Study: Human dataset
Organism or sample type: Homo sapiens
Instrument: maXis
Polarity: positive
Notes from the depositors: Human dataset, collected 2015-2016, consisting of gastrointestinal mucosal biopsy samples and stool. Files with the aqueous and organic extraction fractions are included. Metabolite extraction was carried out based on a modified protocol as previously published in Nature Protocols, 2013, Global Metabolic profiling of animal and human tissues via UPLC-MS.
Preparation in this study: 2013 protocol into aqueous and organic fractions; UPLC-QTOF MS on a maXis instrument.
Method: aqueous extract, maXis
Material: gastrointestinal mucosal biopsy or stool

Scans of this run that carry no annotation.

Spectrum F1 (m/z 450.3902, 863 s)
98.983 / 13, 105.139 / 19, 135.086 / 13, 192.160 / 14, 194.981 / 18, 199.093 / 14, 205.143 / 15, 235.119 / 17, 242.952 / 14, 276.159 / 16, 318.028 / 13, 342.155 / 14, 375.209 / 14, 378.300 / 18, 379.306 / 18, 406.087 / 14, 442.958 / 14, 450.387 / 100

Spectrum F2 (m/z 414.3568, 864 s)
107.083 / 10, 116.056 / 10, 119.081 / 15, 121.008 / 9, 124.085 / 9, 203.971 / 9, 214.188 / 9, 249.071 / 10, 265.064 / 11, 268.988 / 9, 275.135 / 9, 301.119 / 9, 328.174 / 10, 352.071 / 9, 387.267 / 10, 395.281 / 12, 412.363 / 9, 414.357 / 100

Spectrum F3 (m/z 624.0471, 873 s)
331.960 / 3, 351.966 / 2, 393.981 / 6, 413.984 / 3, 415.982 / 3, 455.996 / 4, 476.004 / 4, 477.999 / 7, 540.018 / 18, 541.023 / 3, 558.028 / 6, 622.043 / 100, 624.045 / 3

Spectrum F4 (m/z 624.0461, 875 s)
289.950 / 2, 331.964 / 2, 393.979 / 4, 413.987 / 2, 415.984 / 2, 455.997 / 4, 476.005 / 4, 478.001 / 6, 540.018 / 15, 558.029 / 5, 622.044 / 100, 624.050 / 5

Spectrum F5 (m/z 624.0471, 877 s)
331.961 / 4, 353.962 / 2, 393.981 / 5, 413.986 / 4, 415.981 / 2, 455.998 / 4, 476.000 / 5, 478.000 / 6, 540.018 / 16, 541.024 / 2, 558.028 / 7, 622.043 / 100, 624.046 / 4

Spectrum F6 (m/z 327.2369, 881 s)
108.090 / 10, 128.996 / 9, 133.108 / 9, 171.002 / 10, 171.046 / 10, 191.180 / 9, 198.012 / 11, 199.023 / 10, 201.081 / 9, 215.899 / 10, 227.121 / 11, 232.888 / 9, 233.903 / 10, 239.154 / 10, 261.913 / 11, 265.207 / 12, 325.218 / 11, 327.242 / 100

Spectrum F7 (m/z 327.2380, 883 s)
121.106 / 14, 122.079 / 12, 140.997 / 13, 158.971 / 11, 178.034 / 11, 187.030 / 11, 187.888 / 14, 196.087 / 11, 202.943 / 12, 220.872 / 12, 225.906 / 12, 237.029 / 12, 243.891 / 16, 256.252 / 11, 261.896 / 11, 263.149 / 13, 325.222 / 17, 327.237 / 100

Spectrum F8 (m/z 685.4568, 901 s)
161.137 / 5, 308.147 / 6, 406.153 / 5, 409.135 / 5, 427.169 / 6, 521.457 / 6, 532.725 / 5, 551.361 / 7, 552.341 / 4, 553.337 / 4, 553.482 / 6, 555.316 / 4, 599.355 / 11, 609.404 / 4, 671.485 / 6, 683.460 / 14, 683.898 / 4, 685.453 / 100

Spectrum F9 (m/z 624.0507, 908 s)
331.964 / 2, 353.966 / 2, 393.980 / 3, 415.983 / 3, 455.999 / 2, 476.007 / 4, 478.002 / 4, 540.020 / 16, 541.027 / 4, 558.034 / 5, 622.046 / 100

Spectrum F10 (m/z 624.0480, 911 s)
289.953 / 2, 331.961 / 3, 353.971 / 2, 371.976 / 3, 393.980 / 4, 413.987 / 3, 415.982 / 2, 456.001 / 4, 476.008 / 5, 478.000 / 5, 540.022 / 18, 541.015 / 3, 558.034 / 7, 622.047 / 100, 624.047 / 5

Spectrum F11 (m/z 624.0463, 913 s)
125.996 / 2, 206.970 / 2, 290.931 / 2, 373.972 / 2, 393.980 / 5, 395.980 / 2, 413.992 / 3, 415.985 / 5, 456.003 / 4, 456.989 / 2, 458.001 / 2, 476.012 / 4, 478.008 / 7, 540.022 / 23, 558.035 / 7, 622.047 / 100, 622.146 / 4, 624.047 / 6

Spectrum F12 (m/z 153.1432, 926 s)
82.072 / 5, 96.084 / 16, 97.090 / 10, 98.089 / 7, 111.094 / 17, 123.092 / 7, 124.097 / 6, 125.110 / 12, 138.115 / 8, 153.143 / 100
